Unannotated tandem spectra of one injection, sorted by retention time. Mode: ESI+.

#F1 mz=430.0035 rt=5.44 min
mz,intensity
57.0740,3
71.0875,2
135.0795,3
137.0959,6
149.0970,12
159.1179,2
163.1112,23
165.0913,100
166.0947,6
175.1111,7
177.0912,15
177.1257,4
187.1118,3
189.1276,4
191.1072,15
201.1283,5
203.1074,3
203.1439,3
204.1129,2
205.1227,14
219.1376,12
233.1516,7
247.1699,4
261.1844,3
275.1999,5
289.2174,7
303.2327,6
317.2478,5
345.2844,2
359.2944,4
373.3111,5
401.3411,10
411.3636,8
412.3638,3
428.0113,4
428.0442,2

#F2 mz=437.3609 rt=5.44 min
mz,intensity
59.0621,29
59.0673,12
59.0772,11
153.0579,21
195.0337,38
201.0433,16
217.0206,4
419.3338,17
419.3504,100
437.3615,95

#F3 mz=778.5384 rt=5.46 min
mz,intensity
184.0732,27
207.0323,7
223.0641,18
224.0651,6
225.0605,6
266.9995,19
267.9990,8
268.9967,10
281.0519,42
282.0525,18
283.0501,23
297.0827,14
298.0847,6
299.0803,10
341.0186,30
342.0195,17
343.0157,30
355.0706,80
356.0713,42
357.0690,73
371.1023,71
372.1024,42
373.1001,73
417.0361,7
429.0898,26
430.0913,19
431.0882,47
445.1208,32
446.1207,21
447.1188,48
503.1079,13
504.1101,13
505.1073,39
521.1370,14
743.1961,69
778.5401,100

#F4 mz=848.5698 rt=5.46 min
mz,intensity
88.0765,1
184.0713,5
220.1740,1
267.0012,2
282.0497,1
283.0512,1
341.0078,2
343.0172,1
355.0649,2
356.0686,2
357.0654,1
361.0180,1
429.0796,1
431.0790,2
654.1215,1
654.1522,1
665.5171,13
665.5499,1
751.5417,1
763.4833,5
775.4714,2
788.5143,1
788.5440,1
789.5040,13
789.5521,3
790.4979,2
812.5223,1
830.5806,3
830.6197,3
831.5428,2
848.5801,100

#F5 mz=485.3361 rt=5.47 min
mz,intensity
195.0338,13
307.2269,6
427.0083,7
485.3431,100

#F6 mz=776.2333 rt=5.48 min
mz,intensity
73.0501,2
147.0663,4
149.0451,2
207.0329,5
221.0845,3
223.0643,18
267.0002,17
281.0525,46
297.0836,19
299.0619,3
341.0191,37
355.0710,83
359.0295,2
371.1019,100
389.1125,9
415.0368,8
429.0898,59
445.1207,61
503.1077,42
519.1384,16
725.1622,3
741.1946,40
773.7700,2
776.2318,81

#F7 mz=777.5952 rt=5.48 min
mz,intensity
73.0490,5
147.0652,6
184.0738,8
207.0330,10
208.0324,4
221.0861,5
223.0639,22
224.0645,8
266.9994,29
268.0002,15
281.0518,58
282.0520,32
297.0830,16
298.0839,12
299.0614,4
341.0182,48
342.0194,36
355.0705,100
356.0719,86
371.1025,94
372.1031,90
389.1137,7
390.1134,6
415.0380,8
416.0371,6
429.0888,43
430.0895,55
445.1209,44
446.1223,62
503.1057,22
504.1085,44
519.1376,8
520.1378,16
594.4573,11
718.4490,10
742.1967,76

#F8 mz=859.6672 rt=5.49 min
mz,intensity
184.0725,12
342.0235,1
343.0132,1
357.0633,2
359.0725,1
594.4473,1
599.4963,1
674.5135,4
674.5662,1
776.5147,1
776.5369,1
777.5224,5
799.4661,2
801.5945,1
841.6445,1
841.6745,1
859.6620,100

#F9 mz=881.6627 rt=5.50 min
mz,intensity
184.0739,13
557.5320,3
593.4485,3
603.2722,6
682.4540,4
698.5825,37
698.6100,9
708.5439,6
776.5211,6
777.5147,8
778.5456,3
821.3997,3
821.4603,14
821.5230,5
822.5683,100
822.6292,8
842.4443,5
863.4670,5

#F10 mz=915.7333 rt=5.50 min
mz,intensity
184.0728,24
469.3221,12
469.3336,20
469.3668,100
469.3972,8
609.5196,8
721.5543,19
721.5816,30
776.5258,9
855.4629,11
857.5353,6

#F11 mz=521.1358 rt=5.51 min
mz,intensity
73.0462,6
147.0659,21
207.0362,44
221.0827,14
223.0638,44
281.0541,100
282.0559,61
283.0508,64
299.0611,4
328.9633,43
343.0264,13
415.0436,14
417.0439,19
505.1023,41
521.1418,32

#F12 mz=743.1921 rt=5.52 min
mz,intensity
73.0517,6
124.9966,4
147.0655,21
148.0666,5
184.0748,60
208.0430,15
221.0827,20
223.0786,6
267.0034,12
269.0133,15
281.0534,77
282.0506,29
283.0529,46
283.0713,7
326.9683,17
328.9649,10
341.0154,32
341.0388,5
342.0245,10
343.0146,15
355.0694,53
356.0714,8
357.0638,18
360.0244,10
371.1062,45
415.0370,11
417.0319,8
417.0476,11
429.0880,52
430.0926,14
431.0852,50
431.1086,6
503.1110,61
504.1100,48
505.1034,89
743.1913,100

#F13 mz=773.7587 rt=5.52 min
mz,intensity
125.0006,5
184.0738,100
185.0694,3
195.0359,5
590.4843,6
601.5187,35
714.4809,33
714.5234,9

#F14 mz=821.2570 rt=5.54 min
mz,intensity
59.0637,8
60.0831,1
184.0721,5
355.0792,2
393.0346,2
433.0186,2
450.9816,5
609.0523,2
613.5147,3
626.9907,15
627.0200,4
730.5508,7
803.0627,5
803.1653,2
818.6544,2
821.2585,100

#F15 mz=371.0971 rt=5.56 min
mz,intensity
73.0499,5
88.9394,2
116.9686,56
118.9835,3
134.9789,7
152.9885,2
159.0132,3
184.8560,7
192.8984,2
195.0365,100
250.9679,2
252.9564,3
267.0004,16
268.9495,12
281.0500,3
295.0018,5
310.9982,14
329.0071,26
353.0430,6
355.0684,22

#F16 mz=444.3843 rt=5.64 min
mz,intensity
121.0993,4
121.1037,3
149.0956,2
150.0889,2
165.0890,8
175.0705,1
185.1174,32
185.1328,5
203.1050,10
203.1327,2
297.2386,6
417.3755,3
427.3619,14
427.3789,33
444.3886,100

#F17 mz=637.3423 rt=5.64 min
mz,intensity
83.0491,1
83.0552,1
159.0184,1
173.0370,2
211.0472,1
215.0854,2
215.1389,1
215.1521,1
223.0523,2
225.0757,1
229.0981,4
241.0656,2
243.0267,2
267.1539,5
285.1607,6
297.1223,3
323.1676,1
323.1802,2
353.1877,17
353.2164,1
355.1942,1
375.1166,3
431.1750,11
442.9863,2
619.0085,1
635.3059,1
635.3416,3
637.3428,100

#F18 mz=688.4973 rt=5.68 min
mz,intensity
237.2220,6
547.4715,100
547.5015,11
547.5121,8
629.4173,3
653.4798,5
688.4938,79

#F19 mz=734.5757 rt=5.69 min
mz,intensity
184.0732,14
185.0824,3
282.2765,5
554.5126,44
570.7007,4
572.5300,100
616.1734,36
616.2248,7
635.3537,4
674.2047,5
734.5720,78

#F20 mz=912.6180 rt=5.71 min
mz,intensity
184.0734,14
526.3246,5
608.3183,5
669.4760,4
693.4854,6
718.5396,7
718.5894,28
793.4742,4
817.4754,12
827.5373,8
852.5543,5
854.5699,100
854.6127,16
912.6182,31

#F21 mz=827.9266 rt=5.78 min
mz,intensity
184.0737,50
185.0762,4
185.0856,2
524.3719,2
525.3821,2
769.5597,9
806.5662,2
807.0594,2
807.5670,4
809.5897,100

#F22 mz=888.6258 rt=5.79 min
mz,intensity
184.0732,12
628.5385,3
830.5699,100
888.6236,17

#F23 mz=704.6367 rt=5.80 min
mz,intensity
125.0004,5
184.0743,100
185.0768,29
686.5671,6
702.3470,4

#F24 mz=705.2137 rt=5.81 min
mz,intensity
125.0011,7
184.0736,100
185.0767,27
186.0773,3
503.5102,3
702.3561,4

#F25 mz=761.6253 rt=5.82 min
mz,intensity
184.0735,44
685.5629,4
703.5741,100
761.6198,14

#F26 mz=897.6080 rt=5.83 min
mz,intensity
184.0736,23
703.5755,100
897.6082,18

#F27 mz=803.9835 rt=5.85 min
mz,intensity
124.9983,7
184.0742,100
185.0759,4
745.5362,3
745.5620,13
782.5736,6
783.5770,21
784.5583,9
785.5941,5

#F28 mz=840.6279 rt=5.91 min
mz,intensity
184.0730,14
782.5695,100
840.6189,21

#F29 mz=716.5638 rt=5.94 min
mz,intensity
184.0732,31
252.2687,2
264.2691,10
281.0507,1
282.2757,1
341.0192,1
355.0705,2
356.9813,1
371.1032,2
429.0879,2
445.1335,1
506.4977,3
518.4946,12
520.5076,2
536.5046,15
536.5363,1
575.4938,2
575.5263,1
609.2705,2
698.5560,36
716.5594,100

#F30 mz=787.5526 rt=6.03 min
mz,intensity
184.0730,93
185.0752,6
338.2694,5
551.3347,8
602.5197,2
604.5392,8
646.4890,7
729.5746,34
752.2290,12
770.5389,14
787.5553,100

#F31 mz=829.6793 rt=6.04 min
mz,intensity
146.9823,4
184.0741,7
624.5097,9
645.4874,13
646.4907,84
769.4788,8
770.4838,100
806.5710,6
826.9293,6
829.6777,5

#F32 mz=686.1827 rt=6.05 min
mz,intensity
207.0339,3
223.0622,11
225.0453,3
265.0208,4
266.9998,15
281.0526,29
297.0836,15
299.0694,3
341.0175,4
355.0720,100
369.9304,2
371.1032,64
373.0810,8
429.0907,13
669.1751,7
669.1860,2
686.1873,57

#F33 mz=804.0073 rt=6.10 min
mz,intensity
86.0978,18
125.0001,12
166.0647,4
184.0743,100
198.0928,4
621.4992,3
732.5998,5
745.5309,4
782.5682,19
783.5782,23
784.5737,28
804.0043,4

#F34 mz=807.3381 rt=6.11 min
mz,intensity
125.0006,4
184.0738,100
185.0769,12
805.0176,7

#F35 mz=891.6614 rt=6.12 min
mz,intensity
59.0652,1
71.0784,1
86.0989,6
184.0723,3
198.0875,3
198.1050,1
631.5588,1
794.5885,1
820.5889,11
832.5796,1
833.5870,28
888.8308,1
891.6583,100

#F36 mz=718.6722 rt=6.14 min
mz,intensity
125.0008,4
184.0742,100
185.0770,24
700.5851,4
716.3204,3

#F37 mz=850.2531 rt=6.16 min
mz,intensity
147.0657,2
184.0742,3
207.0331,3
221.0852,3
223.0643,7
266.9992,12
281.0522,20
297.0835,6
341.0187,23
355.0710,77
371.1026,52
389.1114,2
415.0378,3
429.0902,28
445.1215,32
463.1334,2
503.1097,8
519.1397,6
577.1284,4
593.1563,2
782.5709,4
815.2153,24
850.2537,100

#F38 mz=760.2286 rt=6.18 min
mz,intensity
86.0980,2
125.0007,8
184.0739,100
185.0766,19
757.1683,3
758.5679,10

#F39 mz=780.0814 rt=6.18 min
mz,intensity
166.0636,3
184.0750,88
185.0807,12
597.4761,11
758.5723,56
759.5754,100
759.6039,12
760.5737,56
760.6237,16

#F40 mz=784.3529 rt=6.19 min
mz,intensity
125.0000,5
184.0735,100
185.0765,24
186.0777,6
782.0860,2

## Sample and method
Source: Rattus norvegicus
Material: plasma
Method: QTOF positive mode
Study: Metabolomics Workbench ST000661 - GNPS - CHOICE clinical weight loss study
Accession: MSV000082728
